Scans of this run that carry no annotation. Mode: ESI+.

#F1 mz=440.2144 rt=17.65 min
-----
m/z 70.070 (11)
m/z 72.083 (6)
m/z 99.039 (13)
m/z 144.102 (34)
m/z 195.108 (6)
m/z 198.114 (6)
m/z 293.150 (30)
m/z 440.216 (100)
-----

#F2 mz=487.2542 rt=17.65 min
-----
m/z 72.080 (7)
m/z 86.090 (12)
m/z 86.100 (12)
m/z 119.048 (14)
m/z 132.084 (24)
m/z 132.089 (14)
m/z 150.092 (100)
m/z 170.062 (33)
m/z 178.089 (76)
m/z 178.102 (17)
m/z 213.123 (31)
m/z 219.152 (12)
m/z 279.106 (14)
m/z 285.130 (21)
m/z 469.205 (36)
-----

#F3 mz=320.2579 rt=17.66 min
-----
m/z 132.083 (1)
m/z 146.059 (1)
m/z 147.069 (3)
m/z 148.078 (1)
m/z 160.073 (2)
m/z 161.084 (3)
m/z 162.091 (29)
m/z 163.104 (1)
m/z 176.108 (15)
m/z 177.115 (11)
m/z 190.121 (8)
m/z 218.149 (1)
m/z 246.186 (2)
m/z 274.175 (1)
m/z 286.221 (5)
m/z 302.164 (3)
m/z 302.246 (38)
m/z 320.258 (100)
-----

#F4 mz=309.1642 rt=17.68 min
-----
m/z 55.059 (8)
m/z 80.050 (7)
m/z 91.057 (5)
m/z 111.048 (12)
m/z 123.071 (4)
m/z 136.079 (13)
m/z 150.042 (18)
m/z 166.068 (19)
m/z 180.986 (15)
m/z 189.125 (5)
m/z 193.073 (20)
m/z 194.084 (56)
m/z 195.090 (100)
m/z 206.087 (5)
m/z 223.103 (16)
m/z 224.095 (5)
m/z 263.153 (65)
m/z 263.198 (24)
-----

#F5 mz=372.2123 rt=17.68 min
-----
m/z 72.081 (15)
m/z 73.049 (40)
m/z 86.098 (52)
m/z 157.096 (10)
m/z 160.132 (35)
m/z 185.164 (54)
m/z 213.159 (46)
m/z 250.960 (11)
m/z 250.972 (9)
m/z 251.964 (49)
m/z 259.203 (16)
m/z 266.021 (16)
m/z 267.003 (41)
m/z 267.997 (100)
m/z 281.040 (20)
m/z 282.046 (31)
m/z 356.059 (12)
m/z 356.073 (23)
-----

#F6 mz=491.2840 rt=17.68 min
-----
m/z 120.083 (2)
m/z 167.041 (2)
m/z 251.129 (7)
m/z 378.194 (28)
m/z 473.246 (25)
m/z 491.289 (100)
-----

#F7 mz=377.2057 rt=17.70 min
-----
m/z 81.075 (14)
m/z 86.098 (86)
m/z 99.039 (8)
m/z 120.082 (39)
m/z 123.113 (13)
m/z 139.114 (9)
m/z 166.084 (49)
m/z 166.122 (51)
m/z 184.133 (100)
m/z 225.101 (17)
m/z 246.112 (12)
m/z 331.086 (28)
-----

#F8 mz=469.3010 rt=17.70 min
-----
m/z 84.084 (9)
m/z 86.096 (100)
m/z 132.101 (23)
m/z 144.100 (59)
m/z 216.079 (58)
m/z 239.187 (61)
m/z 245.184 (15)
m/z 310.207 (69)
m/z 469.303 (42)
-----

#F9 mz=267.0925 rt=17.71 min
-----
m/z 53.043 (13)
m/z 71.955 (6)
m/z 77.042 (13)
m/z 80.051 (16)
m/z 82.981 (7)
m/z 98.985 (11)
m/z 108.044 (40)
m/z 119.017 (12)
m/z 120.992 (8)
m/z 136.039 (51)
m/z 145.033 (4)
m/z 189.057 (15)
m/z 221.122 (16)
m/z 223.099 (100)
m/z 250.969 (17)
-----

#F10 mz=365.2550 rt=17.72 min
-----
m/z 67.061 (15)
m/z 81.078 (17)
m/z 93.076 (15)
m/z 95.085 (22)
m/z 105.068 (31)
m/z 125.096 (17)
m/z 135.115 (15)
m/z 145.099 (14)
m/z 149.106 (14)
m/z 155.102 (28)
m/z 191.102 (16)
m/z 223.098 (17)
m/z 252.118 (36)
m/z 275.194 (19)
m/z 278.057 (44)
m/z 293.199 (100)
m/z 297.132 (26)
m/z 347.183 (28)
-----

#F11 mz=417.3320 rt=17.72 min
-----
m/z 145.063 (4)
m/z 153.057 (7)
m/z 163.076 (11)
m/z 167.069 (26)
m/z 173.059 (18)
m/z 181.041 (9)
m/z 181.056 (5)
m/z 191.073 (12)
m/z 228.152 (8)
m/z 235.098 (15)
m/z 245.194 (9)
m/z 367.114 (9)
m/z 371.039 (6)
m/z 371.116 (9)
m/z 385.067 (9)
m/z 387.145 (9)
m/z 400.346 (7)
m/z 417.337 (100)
-----

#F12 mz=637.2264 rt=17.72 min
-----
m/z 409.231 (6)
m/z 440.143 (21)
m/z 453.128 (5)
m/z 637.229 (100)
-----

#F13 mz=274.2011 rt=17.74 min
-----
m/z 55.054 (3)
m/z 77.037 (9)
m/z 95.004 (9)
m/z 126.947 (5)
m/z 152.070 (6)
m/z 153.071 (3)
m/z 173.046 (15)
m/z 173.062 (9)
m/z 201.048 (100)
m/z 211.141 (7)
-----

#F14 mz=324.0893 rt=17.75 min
-----
m/z 67.055 (8)
m/z 120.970 (9)
m/z 126.979 (8)
m/z 128.062 (8)
m/z 138.986 (8)
m/z 141.000 (8)
m/z 149.024 (13)
m/z 163.017 (11)
m/z 165.036 (19)
m/z 181.002 (9)
m/z 207.110 (17)
m/z 209.033 (32)
m/z 225.136 (10)
m/z 237.055 (13)
m/z 239.081 (8)
m/z 265.055 (100)
m/z 279.087 (17)
m/z 283.066 (53)
-----

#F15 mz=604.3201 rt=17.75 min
-----
m/z 70.065 (27)
m/z 86.098 (50)
m/z 120.082 (47)
m/z 136.072 (63)
m/z 136.083 (38)
m/z 166.087 (28)
m/z 183.152 (73)
m/z 211.133 (63)
m/z 234.083 (33)
m/z 249.170 (34)
m/z 287.146 (37)
m/z 421.176 (100)
m/z 481.324 (48)
m/z 604.311 (53)
-----

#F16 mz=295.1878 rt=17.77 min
-----
m/z 71.085 (3)
m/z 77.040 (1)
m/z 79.057 (6)
m/z 91.050 (5)
m/z 94.030 (2)
m/z 97.067 (2)
m/z 98.974 (6)
m/z 136.084 (2)
m/z 140.953 (4)
m/z 143.080 (14)
m/z 161.069 (6)
m/z 170.151 (8)
m/z 222.089 (25)
m/z 231.134 (10)
m/z 236.079 (2)
m/z 249.072 (5)
m/z 295.186 (100)
-----

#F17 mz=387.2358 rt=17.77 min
-----
m/z 123.080 (7)
m/z 151.040 (5)
m/z 165.072 (5)
m/z 167.067 (19)
m/z 190.992 (6)
m/z 203.029 (9)
m/z 327.065 (11)
m/z 369.098 (12)
m/z 387.233 (100)
-----

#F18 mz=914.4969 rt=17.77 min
-----
m/z 393.236 (16)
m/z 393.259 (9)
m/z 421.232 (26)
m/z 450.258 (12)
m/z 478.251 (38)
m/z 478.275 (20)
m/z 547.263 (19)
m/z 547.291 (15)
m/z 565.299 (18)
m/z 593.305 (16)
m/z 593.350 (10)
m/z 618.319 (100)
m/z 636.328 (52)
m/z 721.440 (12)
m/z 731.419 (13)
m/z 749.401 (99)
m/z 749.436 (44)
m/z 914.509 (45)
-----

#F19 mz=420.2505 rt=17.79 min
-----
m/z 69.069 (3)
m/z 72.079 (22)
m/z 86.099 (24)
m/z 120.080 (70)
m/z 128.107 (7)
m/z 149.014 (11)
m/z 156.098 (4)
m/z 162.065 (35)
m/z 191.082 (8)
m/z 211.150 (31)
m/z 261.128 (20)
m/z 315.132 (5)
m/z 384.240 (24)
m/z 402.245 (12)
m/z 420.247 (100)
-----

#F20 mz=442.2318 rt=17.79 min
-----
m/z 86.097 (7)
m/z 181.077 (10)
m/z 188.077 (3)
m/z 196.094 (4)
m/z 212.132 (11)
m/z 226.112 (11)
m/z 231.059 (8)
m/z 295.128 (17)
m/z 295.147 (13)
m/z 295.163 (19)
m/z 295.178 (13)
m/z 340.124 (18)
m/z 396.160 (10)
m/z 442.232 (100)
-----

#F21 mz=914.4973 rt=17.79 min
-----
m/z 393.258 (15)
m/z 421.239 (20)
m/z 478.246 (12)
m/z 478.273 (58)
m/z 547.267 (18)
m/z 547.294 (12)
m/z 565.298 (11)
m/z 593.325 (33)
m/z 618.284 (13)
m/z 618.310 (14)
m/z 618.338 (55)
m/z 636.324 (54)
m/z 636.355 (14)
m/z 749.380 (22)
m/z 749.423 (100)
m/z 896.307 (14)
m/z 896.436 (10)
m/z 914.504 (58)
-----

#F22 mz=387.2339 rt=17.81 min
-----
m/z 91.057 (5)
m/z 105.078 (6)
m/z 167.067 (4)
m/z 189.056 (4)
m/z 261.081 (7)
m/z 267.099 (7)
m/z 282.152 (2)
m/z 288.123 (14)
m/z 313.130 (17)
m/z 387.238 (100)
-----

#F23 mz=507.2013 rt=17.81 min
-----
m/z 120.079 (14)
m/z 140.052 (4)
m/z 155.123 (12)
m/z 166.093 (17)
m/z 167.075 (21)
m/z 196.071 (18)
m/z 304.117 (17)
m/z 306.136 (6)
m/z 335.246 (24)
m/z 410.123 (27)
m/z 489.222 (7)
m/z 507.208 (100)
-----

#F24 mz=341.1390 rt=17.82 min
-----
m/z 91.055 (52)
m/z 137.065 (24)
m/z 138.095 (32)
m/z 152.059 (100)
m/z 167.085 (52)
m/z 177.047 (27)
m/z 187.076 (18)
m/z 215.033 (30)
m/z 219.083 (40)
m/z 225.096 (41)
m/z 229.045 (51)
m/z 243.115 (32)
m/z 251.045 (21)
m/z 267.104 (88)
m/z 270.081 (44)
m/z 277.086 (22)
m/z 296.104 (23)
m/z 300.019 (82)
-----

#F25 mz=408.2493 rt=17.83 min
-----
m/z 84.047 (19)
m/z 86.092 (3)
m/z 86.099 (25)
m/z 95.087 (5)
m/z 96.047 (9)
m/z 116.074 (20)
m/z 152.107 (41)
m/z 154.122 (46)
m/z 168.096 (9)
m/z 180.109 (9)
m/z 186.088 (5)
m/z 215.071 (8)
m/z 217.090 (8)
m/z 265.194 (26)
m/z 295.105 (9)
m/z 295.154 (5)
m/z 362.206 (3)
m/z 408.247 (100)
-----

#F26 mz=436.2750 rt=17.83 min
-----
m/z 81.072 (20)
m/z 124.038 (46)
m/z 127.037 (8)
m/z 149.020 (36)
m/z 149.030 (100)
m/z 180.092 (40)
m/z 188.074 (41)
m/z 219.072 (33)
-----

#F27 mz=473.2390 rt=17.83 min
-----
m/z 86.091 (36)
m/z 147.075 (34)
m/z 147.087 (10)
m/z 162.099 (5)
m/z 177.054 (6)
m/z 186.091 (100)
m/z 197.123 (6)
m/z 214.088 (32)
m/z 215.138 (13)
m/z 221.054 (6)
m/z 299.168 (22)
m/z 410.258 (39)
m/z 427.195 (9)
m/z 473.244 (52)
-----

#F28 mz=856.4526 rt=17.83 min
-----
m/z 240.101 (3)
m/z 263.126 (12)
m/z 263.144 (13)
m/z 368.159 (100)
m/z 481.219 (7)
m/z 481.227 (14)
m/z 481.250 (41)
m/z 594.289 (36)
m/z 594.327 (64)
-----

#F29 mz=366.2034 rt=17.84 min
-----
m/z 55.060 (10)
m/z 72.084 (35)
m/z 73.085 (12)
m/z 86.097 (13)
m/z 91.057 (4)
m/z 121.065 (7)
m/z 155.081 (6)
m/z 220.130 (61)
m/z 221.144 (91)
m/z 249.128 (36)
m/z 320.179 (16)
m/z 366.205 (100)
-----

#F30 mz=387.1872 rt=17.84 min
-----
m/z 79.057 (48)
m/z 140.061 (32)
m/z 189.048 (93)
m/z 288.104 (92)
m/z 288.121 (69)
m/z 288.136 (23)
m/z 290.124 (92)
m/z 341.101 (100)
m/z 369.163 (26)
-----

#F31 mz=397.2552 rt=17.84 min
-----
m/z 72.084 (18)
m/z 160.076 (27)
m/z 179.048 (29)
m/z 335.249 (39)
m/z 351.125 (100)
m/z 351.205 (80)
-----

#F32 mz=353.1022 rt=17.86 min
-----
m/z 165.061 (20)
m/z 189.066 (26)
m/z 197.079 (24)
m/z 205.067 (27)
m/z 221.058 (23)
m/z 233.060 (32)
m/z 234.059 (32)
m/z 249.053 (29)
m/z 250.065 (20)
m/z 277.091 (54)
m/z 291.065 (13)
m/z 291.095 (20)
m/z 292.077 (24)
m/z 307.100 (53)
m/z 309.119 (45)
m/z 321.071 (46)
m/z 335.084 (17)
m/z 353.102 (100)
-----

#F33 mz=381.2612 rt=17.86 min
-----
m/z 72.079 (1)
m/z 79.053 (1)
m/z 81.073 (2)
m/z 208.101 (4)
m/z 233.133 (1)
m/z 236.064 (3)
m/z 245.196 (2)
m/z 249.073 (1)
m/z 261.098 (2)
m/z 293.110 (3)
m/z 363.257 (4)
m/z 381.263 (100)
-----

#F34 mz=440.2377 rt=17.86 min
-----
m/z 86.103 (10)
m/z 152.111 (55)
m/z 154.121 (65)
m/z 164.071 (38)
m/z 167.050 (14)
m/z 170.115 (10)
m/z 182.148 (15)
m/z 206.121 (21)
m/z 237.190 (11)
m/z 239.077 (6)
m/z 265.201 (73)
m/z 293.175 (58)
m/z 327.121 (40)
m/z 335.124 (7)
m/z 350.178 (21)
m/z 368.194 (29)
m/z 394.144 (100)
m/z 440.236 (23)
-----

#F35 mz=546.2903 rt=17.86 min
-----
m/z 70.067 (4)
m/z 120.079 (3)
m/z 150.096 (21)
m/z 173.094 (32)
m/z 178.081 (4)
m/z 178.092 (17)
m/z 224.108 (5)
m/z 259.142 (2)
m/z 270.152 (100)
m/z 528.165 (11)
m/z 546.285 (46)
-----

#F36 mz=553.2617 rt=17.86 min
-----
m/z 129.098 (32)
m/z 195.073 (69)
m/z 211.106 (31)
m/z 213.130 (31)
m/z 223.073 (64)
m/z 240.094 (44)
m/z 241.100 (33)
m/z 265.151 (35)
m/z 320.135 (38)
m/z 359.162 (54)
m/z 375.156 (89)
m/z 421.258 (44)
m/z 422.205 (44)
m/z 467.207 (69)
m/z 474.206 (46)
m/z 507.311 (64)
m/z 517.271 (32)
m/z 553.253 (100)
-----

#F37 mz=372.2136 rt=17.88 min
-----
m/z 73.049 (29)
m/z 74.051 (15)
m/z 130.053 (7)
m/z 147.070 (9)
m/z 160.129 (8)
m/z 180.005 (8)
m/z 192.008 (10)
m/z 198.151 (13)
m/z 248.995 (10)
m/z 249.980 (16)
m/z 250.967 (41)
m/z 251.967 (28)
m/z 266.014 (21)
m/z 267.002 (39)
m/z 267.999 (100)
m/z 281.048 (16)
m/z 282.056 (30)
m/z 356.074 (66)
-----

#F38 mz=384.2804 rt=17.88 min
-----
m/z 175.105 (6)
m/z 183.103 (2)
m/z 209.083 (11)
m/z 238.071 (5)
m/z 335.169 (6)
m/z 366.267 (9)
m/z 384.276 (100)
-----

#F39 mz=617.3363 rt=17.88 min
-----
m/z 70.071 (38)
m/z 86.099 (18)
m/z 87.101 (9)
m/z 183.080 (20)
m/z 261.115 (64)
m/z 262.127 (24)
m/z 279.126 (83)
m/z 279.139 (91)
m/z 280.137 (100)
m/z 485.270 (22)
m/z 571.140 (12)
m/z 599.214 (12)
-----

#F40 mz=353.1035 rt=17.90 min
-----
m/z 206.069 (10)
m/z 221.064 (11)
m/z 234.060 (27)
m/z 245.063 (17)
m/z 247.074 (19)
m/z 250.059 (26)
m/z 262.065 (12)
m/z 263.077 (18)
m/z 264.079 (14)
m/z 275.076 (16)
m/z 277.061 (12)
m/z 277.090 (52)
m/z 292.074 (38)
m/z 307.101 (22)
m/z 309.116 (28)
m/z 321.070 (31)
m/z 335.086 (16)
m/z 353.105 (100)
-----

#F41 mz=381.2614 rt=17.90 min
-----
m/z 77.042 (1)
m/z 162.046 (1)
m/z 195.101 (1)
m/z 233.121 (1)
m/z 270.185 (1)
m/z 283.075 (2)
m/z 335.125 (1)
m/z 335.214 (2)
m/z 351.251 (8)
m/z 381.264 (100)
-----

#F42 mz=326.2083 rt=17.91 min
-----
m/z 77.040 (7)
m/z 86.098 (11)
m/z 111.050 (4)
m/z 162.055 (3)
m/z 170.093 (43)
m/z 177.066 (19)
m/z 298.150 (14)
m/z 326.208 (100)
-----

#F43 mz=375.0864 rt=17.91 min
-----
m/z 72.082 (14)
m/z 91.058 (62)
m/z 95.052 (16)
m/z 128.062 (28)
m/z 133.007 (28)
m/z 170.095 (11)
m/z 214.049 (47)
m/z 228.108 (49)
m/z 230.094 (37)
m/z 257.191 (26)
m/z 258.150 (78)
m/z 261.168 (13)
m/z 268.997 (40)
m/z 271.010 (100)
m/z 321.238 (44)
m/z 375.086 (71)
-----

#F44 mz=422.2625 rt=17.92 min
-----
m/z 120.078 (20)
m/z 137.058 (6)
m/z 149.023 (3)
m/z 166.093 (10)
m/z 194.069 (11)
m/z 194.081 (18)
m/z 196.086 (4)
m/z 218.113 (8)
m/z 246.100 (16)
m/z 263.165 (25)
m/z 275.091 (45)
m/z 308.117 (14)
m/z 309.170 (100)
m/z 311.221 (5)
m/z 376.107 (5)
m/z 376.173 (5)
m/z 404.277 (10)
m/z 422.263 (53)
-----

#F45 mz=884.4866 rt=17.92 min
-----
m/z 214.118 (5)
m/z 294.176 (10)
m/z 299.175 (8)
m/z 393.247 (21)
m/z 421.242 (21)
m/z 478.255 (21)
m/z 478.278 (11)
m/z 507.289 (10)
m/z 535.284 (81)
m/z 563.320 (8)
m/z 578.307 (6)
m/z 606.270 (6)
m/z 606.319 (100)
m/z 691.418 (5)
m/z 719.356 (7)
m/z 719.406 (87)
m/z 866.471 (7)
m/z 884.487 (41)
-----

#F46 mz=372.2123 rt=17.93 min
-----
m/z 73.049 (29)
m/z 74.051 (14)
m/z 86.096 (11)
m/z 101.063 (7)
m/z 130.048 (8)
m/z 147.077 (14)
m/z 198.148 (14)
m/z 249.983 (19)
m/z 250.969 (25)
m/z 251.956 (9)
m/z 251.969 (30)
m/z 267.001 (30)
m/z 267.998 (100)
m/z 268.976 (7)
m/z 282.051 (30)
m/z 356.062 (30)
m/z 356.080 (20)
m/z 372.217 (11)
-----

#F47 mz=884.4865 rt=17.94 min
-----
m/z 209.092 (5)
m/z 294.182 (6)
m/z 299.172 (10)
m/z 322.175 (6)
m/z 393.245 (17)
m/z 421.229 (9)
m/z 421.253 (10)
m/z 464.261 (5)
m/z 478.268 (26)
m/z 507.281 (5)
m/z 535.285 (79)
m/z 563.288 (4)
m/z 563.315 (10)
m/z 563.333 (6)
m/z 606.322 (100)
m/z 691.424 (7)
m/z 719.414 (96)
m/z 884.495 (70)
-----

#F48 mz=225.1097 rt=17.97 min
-----
m/z 51.030 (5)
m/z 77.044 (4)
m/z 105.033 (3)
m/z 113.103 (5)
m/z 113.931 (7)
m/z 118.996 (4)
m/z 120.997 (5)
m/z 135.018 (6)
m/z 147.114 (8)
m/z 165.912 (2)
m/z 177.968 (7)
m/z 192.007 (2)
m/z 192.993 (69)
m/z 209.031 (100)
m/z 211.011 (7)
-----

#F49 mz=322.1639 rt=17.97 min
-----
m/z 91.055 (10)
m/z 93.079 (5)
m/z 103.051 (22)
m/z 166.085 (21)
m/z 198.089 (8)
m/z 276.131 (45)
m/z 276.146 (100)
-----

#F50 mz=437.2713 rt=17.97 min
-----
m/z 124.043 (100)
m/z 157.102 (20)
m/z 161.065 (30)
m/z 179.018 (31)
m/z 222.081 (35)
m/z 279.161 (39)
m/z 419.221 (64)
-----

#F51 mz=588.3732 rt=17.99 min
-----
m/z 70.066 (8)
m/z 86.099 (10)
m/z 185.165 (14)
m/z 211.144 (7)
m/z 213.162 (21)
m/z 263.141 (100)
m/z 307.144 (3)
m/z 359.154 (12)
m/z 376.204 (6)
m/z 376.235 (5)
m/z 588.373 (33)
-----

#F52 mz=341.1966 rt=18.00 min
-----
m/z 55.064 (32)
m/z 91.055 (64)
m/z 105.072 (30)
m/z 133.107 (33)
m/z 152.063 (100)
m/z 161.062 (44)
m/z 161.079 (29)
m/z 165.070 (56)
m/z 173.097 (30)
m/z 177.059 (31)
m/z 179.079 (39)
m/z 181.068 (39)
m/z 189.081 (32)
m/z 228.088 (26)
m/z 229.024 (66)
m/z 259.164 (65)
m/z 263.118 (38)
m/z 287.162 (79)
-----

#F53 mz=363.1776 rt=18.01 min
-----
m/z 67.054 (4)
m/z 146.061 (5)
m/z 204.072 (2)
m/z 206.082 (4)
m/z 217.059 (4)
m/z 345.180 (3)
m/z 363.176 (100)
-----

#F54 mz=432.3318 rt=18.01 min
-----
m/z 58.069 (11)
m/z 118.089 (100)
m/z 128.062 (15)
m/z 190.090 (9)
m/z 202.087 (5)
m/z 235.169 (15)
m/z 263.146 (16)
m/z 333.047 (6)
m/z 386.199 (19)
m/z 432.331 (88)
-----

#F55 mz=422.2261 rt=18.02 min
-----
m/z 86.098 (16)
m/z 112.033 (14)
m/z 120.086 (5)
m/z 149.023 (45)
m/z 166.080 (8)
m/z 166.091 (11)
m/z 168.016 (6)
m/z 194.086 (100)
m/z 275.079 (29)
m/z 381.163 (8)
-----

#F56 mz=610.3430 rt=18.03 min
-----
m/z 70.067 (7)
m/z 73.048 (7)
m/z 86.098 (12)
m/z 144.101 (28)
m/z 147.066 (15)
m/z 207.029 (9)
m/z 221.084 (37)
m/z 265.000 (5)
m/z 265.019 (15)
m/z 266.997 (46)
m/z 281.055 (28)
m/z 326.957 (7)
m/z 355.071 (100)
m/z 400.968 (6)
m/z 400.995 (36)
m/z 408.246 (6)
m/z 439.257 (11)
m/z 467.244 (16)
-----

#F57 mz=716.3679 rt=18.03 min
-----
m/z 70.065 (10)
m/z 86.099 (6)
m/z 120.086 (4)
m/z 217.125 (30)
m/z 217.140 (5)
m/z 218.136 (12)
m/z 245.128 (14)
m/z 246.119 (8)
m/z 281.117 (5)
m/z 361.160 (6)
m/z 378.168 (100)
m/z 379.168 (73)
m/z 436.263 (27)
m/z 492.264 (4)
m/z 583.337 (18)
m/z 698.267 (9)
m/z 716.376 (42)
-----

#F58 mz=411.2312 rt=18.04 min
-----
m/z 70.067 (12)
m/z 86.099 (18)
m/z 103.053 (5)
m/z 120.080 (45)
m/z 166.087 (21)
m/z 171.114 (15)
m/z 198.087 (4)
m/z 217.120 (9)
m/z 217.137 (11)
m/z 228.128 (5)
m/z 243.145 (12)
m/z 245.130 (15)
m/z 255.157 (4)
m/z 277.216 (15)
m/z 348.133 (3)
m/z 358.216 (3)
m/z 402.228 (15)
m/z 411.237 (100)
-----

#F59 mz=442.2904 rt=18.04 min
-----
m/z 55.056 (3)
m/z 69.073 (3)
m/z 72.083 (37)
m/z 81.067 (6)
m/z 86.098 (61)
m/z 99.045 (22)
m/z 137.023 (5)
m/z 166.117 (15)
m/z 184.132 (82)
m/z 212.126 (100)
m/z 231.166 (41)
m/z 231.181 (25)
m/z 295.170 (7)
m/z 311.198 (23)
m/z 382.186 (4)
m/z 406.264 (13)
m/z 424.222 (4)
-----

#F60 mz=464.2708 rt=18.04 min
-----
m/z 86.101 (2)
m/z 120.083 (1)
m/z 139.037 (1)
m/z 180.056 (1)
m/z 233.118 (2)
m/z 234.109 (4)
m/z 236.085 (1)
m/z 252.123 (15)
m/z 289.108 (1)
m/z 305.173 (3)
m/z 305.196 (5)
m/z 333.168 (1)
m/z 351.160 (1)
m/z 351.192 (26)
m/z 446.256 (3)
m/z 464.274 (100)
-----

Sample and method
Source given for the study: vinegar
Acquired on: Agilent 5977B,  TripleTOF5600
Material: commercial vinegar
Dataset: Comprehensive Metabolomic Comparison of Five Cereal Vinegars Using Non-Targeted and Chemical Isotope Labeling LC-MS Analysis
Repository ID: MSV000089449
